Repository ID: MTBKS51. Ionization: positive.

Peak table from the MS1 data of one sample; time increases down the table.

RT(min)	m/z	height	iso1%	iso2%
16.18	933.619	3.3e1	-	-
16.19	424.358	1.2e2	-	-
16.19	380.318	9.2e1	-	-
16.19	475.388	8.6e1	-	-
16.19	619.576	8.1e1	-	-
16.19	497.465	7.0e1	-	-
16.19	489.328	6.7e1	-	-
16.19	738.556	6.1e1	-	-
16.19	661.617	5.3e1	-	-
16.19	675.626	5.2e1	-	-
16.19	511.379	4.4e1	-	-
16.19	368.294	4.1e1	-	-
16.19	549.495	1.2e2	-	-
16.19	650.634	1.0e2	54	-
16.19	493.433	9.7e1	-	-
16.19	533.463	8.9e1	-	-
16.19	453.397	8.2e1	-	-
16.19	489.394	8.1e1	-	-
16.19	640.561	8.1e1	-	-
16.19	481.426	8.0e1	-	-
16.19	686.501	7.2e1	-	-
16.19	353.281	4.6e1	-	-
16.19	686.637	4.1e1	-	-
16.20	582.576	1.2e2	-	-
16.20	477.400	8.9e1	-	-
16.20	659.509	8.3e1	-	-
16.20	478.426	7.4e1	-	-
16.20	555.445	7.2e1	-	-
16.20	661.630	5.6e1	-	-
16.20	541.535	5.4e1	-	-
16.20	610.165	5.0e1	-	-
16.20	460.358	4.7e1	-	-
16.20	392.283	4.4e1	-	-
16.20	597.599	3.7e1	-	-
16.20	470.358	3.2e1	-	-
16.21	571.453	1.2e2	-	-
16.21	656.550	1.2e2	-	-
16.21	477.395	1.0e2	-	-
16.21	511.488	8.7e1	-	-
16.21	525.503	8.5e1	-	-
16.21	313.233	7.4e1	-	-
16.21	437.365	7.3e1	-	-
16.21	690.658	7.2e1	-	-
16.21	678.662	6.4e1	-	-
16.21	568.442	6.0e1	-	-
16.21	419.321	5.1e1	-	-
16.21	427.383	4.3e1	-	-
16.21	284.906	3.8e1	-	-
16.22	636.620	1.1e2	-	-
16.22	441.358	1.1e2	-	-
16.22	504.430	9.5e1	-	-
16.22	644.591	8.3e1	-	-
16.22	499.383	8.2e1	-	-
16.22	572.501	7.4e1	-	-
16.22	652.648	7.3e1	-	-
16.22	659.494	6.7e1	-	-
16.22	540.434	6.6e1	-	-
16.22	610.514	6.2e1	-	-
16.22	707.479	5.4e1	-	-
16.22	706.707	4.1e1	-	-
16.22	434.356	3.9e1	-	-
16.23	529.414	1.3e2	-	-
16.23	498.388	1.2e2	-	-
16.23	603.541	9.4e1	-	-
16.23	495.447	8.6e1	-	-
16.23	502.412	6.5e1	-	-
16.23	575.403	6.4e1	-	-
16.23	664.648	6.3e1	-	-
16.23	583.578	5.7e1	-	-
16.23	355.291	5.4e1	-	-
16.23	365.284	5.0e1	-	-
16.24	537.493	1.3e2	-	-
16.24	591.533	1.2e2	-	-
16.24	468.377	1.1e2	-	-
16.24	579.549	1.1e2	-	-
16.24	335.270	1.1e2	-	-
16.24	366.311	8.4e1	-	-
16.24	397.332	6.4e1	-	-
16.24	597.590	4.8e1	-	-
16.24	353.287	4.5e1	-	-
16.24	682.608	4.2e1	-	-
16.24	556.577	3.3e1	-	-
16.24	519.443	9.6e1	-	-
16.24	507.443	9.4e1	-	-
16.24	717.543	8.7e1	-	-
16.24	547.482	8.6e1	-	-
16.24	575.413	7.8e1	-	-
16.24	473.355	7.8e1	-	-
16.24	647.590	7.2e1	-	-
16.24	415.297	6.7e1	-	-
16.24	483.448	6.7e1	-	-
16.24	663.440	4.8e1	-	-
16.25	601.491	1.3e2	-	-
16.25	539.506	1.2e2	-	-
16.25	593.556	1.1e2	-	-
16.25	466.411	9.4e1	-	-
16.25	686.518	9.0e1	-	-
16.25	391.281	8.5e1	-	-
16.25	453.390	8.5e1	-	-
16.25	146.982	8.4e1	-	-
16.25	543.427	8.2e1	-	-
16.25	676.643	8.0e1	52	-
16.25	621.591	7.4e1	-	-
16.25	143.961	7.2e1	-	-
16.25	655.545	6.7e1	-	-
16.25	217.105	6.6e1	-	-
16.25	746.545	6.6e1	63	-
16.25	421.342	5.7e1	-	-
16.25	649.614	5.5e1	-	-
16.25	760.551	4.8e1	-	-
16.25	611.165	4.1e1	-	-
16.25	533.352	4.0e1	-	-
16.26	496.470	1.2e2	-	-
16.26	616.552	1.2e2	-	-
16.26	487.367	9.1e1	-	-
16.26	642.192	8.6e1	-	-
16.26	700.538	8.3e1	-	-
16.26	616.442	8.0e1	-	-
16.26	627.528	6.9e1	-	-
16.26	699.577	6.6e1	-	-
16.26	371.265	6.6e1	-	-
16.26	446.331	5.9e1	-	-
16.26	371.097	5.2e1	-	-
16.26	427.377	5.0e1	-	-
16.26	672.503	4.7e1	-	-
16.26	673.613	4.5e1	-	-
16.26	675.636	4.5e1	-	-
16.26	570.580	4.4e1	-	-
16.27	492.442	8.6e1	-	-
16.27	443.327	8.5e1	-	-
16.27	530.437	8.1e1	-	-
16.27	640.571	7.8e1	-	-
16.27	467.414	7.8e1	-	-
16.27	478.419	7.5e1	-	-
16.27	555.431	7.2e1	-	-
16.27	501.394	7.1e1	-	-
16.27	668.579	6.4e1	-	-
16.27	698.605	6.4e1	-	-
16.27	663.632	5.1e1	-	-
16.27	714.552	4.5e1	-	-
16.27	461.262	4.0e1	-	-
16.28	697.416	1.2e2	-	-
16.28	535.474	1.1e2	-	-
16.28	513.397	8.7e1	-	-
16.28	526.514	8.3e1	-	-
16.28	461.370	8.0e1	-	-
16.28	599.488	7.5e1	-	-
16.28	525.505	7.5e1	-	-
16.28	425.364	7.4e1	-	-
16.28	470.457	5.2e1	-	-
16.28	718.540	4.7e1	-	-
16.28	834.593	4.6e1	-	-
16.29	481.424	7.5e1	-	-
16.29	573.504	5.5e1	-	-
16.29	352.304	4.9e1	-	-
16.29	569.449	4.6e1	-	-
16.29	664.190	6.5e1	-	-
16.29	352.294	4.2e1	-	-
16.30	663.198	1.1e2	-	-
16.30	491.394	8.9e1	-	-
16.30	547.487	8.5e1	-	-
16.30	659.268	4.2e1	-	-
16.31	678.271	1.2e2	-	-
16.31	645.237	1.1e2	-	-
16.31	616.453	9.5e1	-	-
16.31	1277.504	8.0e1	-	-
16.31	291.250	6.9e1	-	-
16.31	504.440	6.3e1	-	-
16.31	712.276	5.8e1	-	-
16.31	476.394	5.2e1	-	-
16.31	1269.475	4.2e1	-	-
16.32	646.262	9.2e1	-	-
16.32	648.301	8.6e1	-	-
16.32	685.259	7.6e1	-	-
16.32	1228.521	6.5e1	-	-
16.32	695.267	6.2e1	-	-
16.32	696.275	5.5e1	-	-
16.32	710.275	5.1e1	-	-
16.32	677.242	5.0e1	-	-
16.32	533.361	4.9e1	-	-
16.32	706.252	4.7e1	-	-
16.33	1819.823	1.2e2	-	-
16.33	605.561	1.2e2	-	-
16.33	705.259	1.1e2	-	-
16.33	637.252	7.9e1	-	-
16.33	964.680	7.0e1	78	-
16.33	1252.494	6.9e1	-	-
16.33	399.316	6.8e1	-	-
16.33	545.462	5.6e1	-	-
16.33	517.421	5.5e1	-	-
16.33	934.676	4.6e1	-	-
16.33	595.239	4.4e1	-	-
16.33	683.255	4.1e1	-	-
16.33	1309.506	3.3e1	-	-
16.34	621.258	1.3e2	-	-
16.34	335.276	1.1e2	-	-
16.34	475.387	4.9e1	-	-
16.34	775.189	4.9e1	-	-
16.34	1404.418	4.6e1	-	-
16.34	499.501	3.1e1	-	-
16.35	651.264	5.7e1	-	-
16.35	597.602	5.5e1	-	-
16.35	557.437	7.0e1	-	-
16.35	541.534	5.2e1	-	-
16.36	588.526	1.2e2	-	-
16.36	574.501	1.2e2	-	-
16.36	636.606	1.0e2	-	-
16.36	490.415	7.7e1	-	-
16.36	644.598	7.0e1	-	-
16.36	644.479	5.0e1	-	-
16.36	516.436	5.0e1	-	-
16.37	551.516	1.0e2	-	-
16.37	624.605	8.8e1	-	-
16.37	544.468	8.1e1	-	-
16.37	561.484	7.7e1	-	-
16.37	511.480	6.9e1	-	-
16.37	439.382	6.1e1	-	-
16.37	102.088	6.1e1	-	-
16.37	969.626	5.4e1	-	-
16.37	890.649	5.1e1	-	-
16.37	941.589	4.3e1	-	-
16.38	920.671	1.1e2	-	-
16.38	925.613	9.2e1	-	-
16.38	559.473	8.7e1	-	-
16.38	479.415	7.8e1	-	-
16.38	391.286	7.4e1	-	-
16.38	476.395	6.7e1	-	-
16.38	467.415	6.2e1	-	-
16.38	408.351	6.1e1	-	-
16.38	349.285	4.5e1	-	-
16.38	542.551	4.0e1	-	-
16.39	579.523	1.2e2	-	-
16.39	480.432	9.9e1	-	-
16.39	545.452	9.5e1	-	-
16.39	838.574	8.9e1	-	-
16.39	619.586	7.4e1	-	-
16.39	473.362	7.3e1	-	-
16.39	478.425	7.2e1	-	-
16.39	450.390	7.1e1	-	-
16.39	790.571	6.7e1	-	-
16.39	422.354	6.3e1	-	-
16.39	703.513	5.5e1	-	-
16.39	354.281	5.2e1	-	-
16.39	448.365	4.8e1	-	-
16.39	402.287	4.4e1	-	-
16.39	195.125	4.0e1	-	-
16.39	514.522	3.7e1	-	-
16.40	833.615	1.3e2	-	-
16.40	602.538	1.2e2	-	-
16.40	585.464	1.1e2	-	-
16.40	603.525	1.0e2	-	-
16.40	547.477	9.6e1	-	-
16.40	650.628	9.0e1	-	-
16.40	366.316	8.8e1	-	-
16.40	530.448	8.6e1	-	-
16.40	746.539	8.4e1	-	-
16.40	619.569	7.4e1	-	-
16.40	699.590	6.3e1	-	-
16.40	688.654	5.9e1	-	-
16.40	897.570	4.9e1	-	-
16.40	407.329	4.7e1	-	-
16.40	567.435	4.5e1	-	-
16.40	630.451	4.4e1	-	-
16.40	426.385	4.1e1	-	-
16.40	646.597	1.1e2	-	-
16.40	652.640	7.4e1	-	-
16.40	685.540	7.3e1	-	-
16.40	436.371	6.9e1	-	-
16.40	464.408	6.5e1	-	-
16.40	103.958	5.2e1	-	-
16.40	583.585	5.2e1	-	-
16.40	217.101	4.9e1	-	-
16.40	215.126	3.6e1	-	-
16.40	251.181	3.6e1	-	-
16.40	431.324	3.3e1	-	-
16.40	730.687	3.1e1	-	-
16.41	445.316	1.3e2	-	-
16.41	881.595	1.3e2	46	-
16.41	410.347	1.3e2	-	-
16.41	441.353	1.2e2	-	-
16.41	520.468	1.2e2	-	-
16.41	656.556	1.1e2	-	-
16.41	494.453	1.1e2	-	-
16.41	543.431	1.0e2	-	-
16.41	530.436	8.9e1	-	-
16.41	443.330	8.9e1	-	-
16.41	473.352	8.6e1	-	-
16.41	558.476	8.6e1	-	-
16.41	545.461	7.7e1	-	-
16.41	882.586	7.1e1	-	-
16.41	672.502	6.6e1	-	-
16.41	415.290	6.6e1	-	-
16.41	689.532	4.7e1	-	-
16.41	500.391	4.3e1	-	-
16.41	513.499	3.8e1	-	-
16.41	338.338	3.7e1	-	-
16.41	716.671	3.4e1	-	-
16.42	616.563	1.1e2	-	-
16.42	477.400	9.2e1	-	-
16.42	714.592	8.8e1	-	-
16.42	569.458	6.8e1	-	-
16.42	464.401	6.6e1	-	-
16.42	658.613	6.0e1	-	-
16.42	497.368	5.1e1	-	-
16.43	438.369	1.1e2	-	-
16.43	425.368	8.6e1	-	-
16.43	647.582	7.1e1	-	-
16.43	569.564	6.3e1	-	-
16.43	313.232	6.1e1	-	-
16.43	336.299	5.7e1	-	-
16.43	669.574	5.4e1	-	-
16.43	433.336	4.9e1	-	-
16.43	355.294	4.3e1	-	-
16.43	409.340	3.8e1	-	-
16.44	537.493	1.2e2	-	-
16.44	581.559	1.1e2	-	-
16.44	492.434	8.2e1	-	-
16.44	617.457	7.8e1	-	-
16.44	672.608	7.0e1	-	-
16.44	809.518	5.8e1	-	-
16.44	661.609	5.5e1	-	-
16.44	408.357	5.2e1	-	-
16.44	368.301	4.8e1	-	-
16.44	229.138	3.1e1	-	-
16.45	587.477	1.2e2	-	-
16.45	730.450	1.0e2	-	-
16.45	506.446	9.5e1	-	-
16.45	758.578	8.1e1	-	-
16.45	453.392	7.3e1	-	-
16.45	515.407	6.5e1	-	-
16.45	486.383	5.4e1	-	-
16.45	839.565	4.9e1	-	-
16.45	660.483	4.7e1	-	-
16.46	556.443	1.2e2	-	-
16.46	602.545	1.2e2	-	-
16.46	565.525	1.2e2	-	-
16.46	644.578	1.0e2	-	-
16.46	662.627	9.2e1	-	-
16.46	465.397	8.9e1	-	-
16.46	503.406	8.9e1	-	-
16.46	553.535	8.5e1	-	-
16.46	501.390	7.9e1	-	-
16.46	726.602	6.5e1	-	-
16.46	554.420	5.9e1	-	-
16.46	760.551	4.8e1	-	-
16.46	772.568	4.5e1	-	-
16.46	690.659	8.3e1	-	-
16.46	644.589	8.2e1	-	-
16.46	495.441	8.1e1	-	-
16.46	621.588	7.2e1	-	-
16.46	526.526	7.1e1	-	-
16.46	421.343	5.8e1	-	-
16.46	140.997	3.4e1	-	-
16.47	510.483	1.3e2	42	-
16.47	615.495	1.3e2	-	-
16.47	535.470	1.0e2	-	-
16.47	449.367	9.3e1	-	-
16.47	499.386	9.0e1	-	-
16.47	525.493	8.9e1	-	-
16.47	577.529	8.7e1	-	-
16.47	517.426	8.4e1	-	-
16.47	596.589	8.0e1	-	-
16.47	664.641	8.0e1	-	-
16.47	802.599	7.2e1	64	-
16.47	498.480	6.7e1	-	-
16.47	502.410	6.4e1	-	-
16.47	692.674	6.3e1	-	-
16.47	409.350	4.7e1	-	-
16.47	353.286	4.0e1	-	-
16.47	681.565	3.9e1	-	-
16.48	424.354	1.1e2	-	-
16.48	507.446	9.2e1	-	-
16.48	585.480	8.8e1	-	-
16.48	513.395	8.0e1	-	-
16.48	380.321	7.8e1	-	-
16.48	425.363	7.7e1	-	-
16.48	555.441	7.6e1	-	-
16.48	627.515	7.1e1	-	-
16.48	765.496	6.2e1	-	-
16.48	637.629	5.0e1	-	-
16.48	355.289	4.9e1	-	-
16.48	389.278	4.4e1	-	-
16.48	688.509	4.4e1	-	-
16.48	472.361	3.8e1	-	-
16.48	338.334	3.4e1	-	-
16.49	379.297	1.2e2	-	-
16.49	574.513	1.1e2	-	-
16.49	461.366	7.9e1	-	-
16.49	435.362	6.8e1	-	-
16.50	642.557	1.1e2	-	-
16.50	622.601	1.1e2	-	-
16.50	593.557	1.1e2	-	-
16.50	619.558	1.1e2	-	-
16.50	443.325	8.8e1	-	-
16.50	750.518	7.8e1	-	-
16.50	609.274	7.8e1	-	-
16.50	503.413	7.6e1	-	-
16.50	674.629	7.5e1	-	-
16.50	464.400	7.2e1	-	-
16.50	706.495	6.6e1	-	-
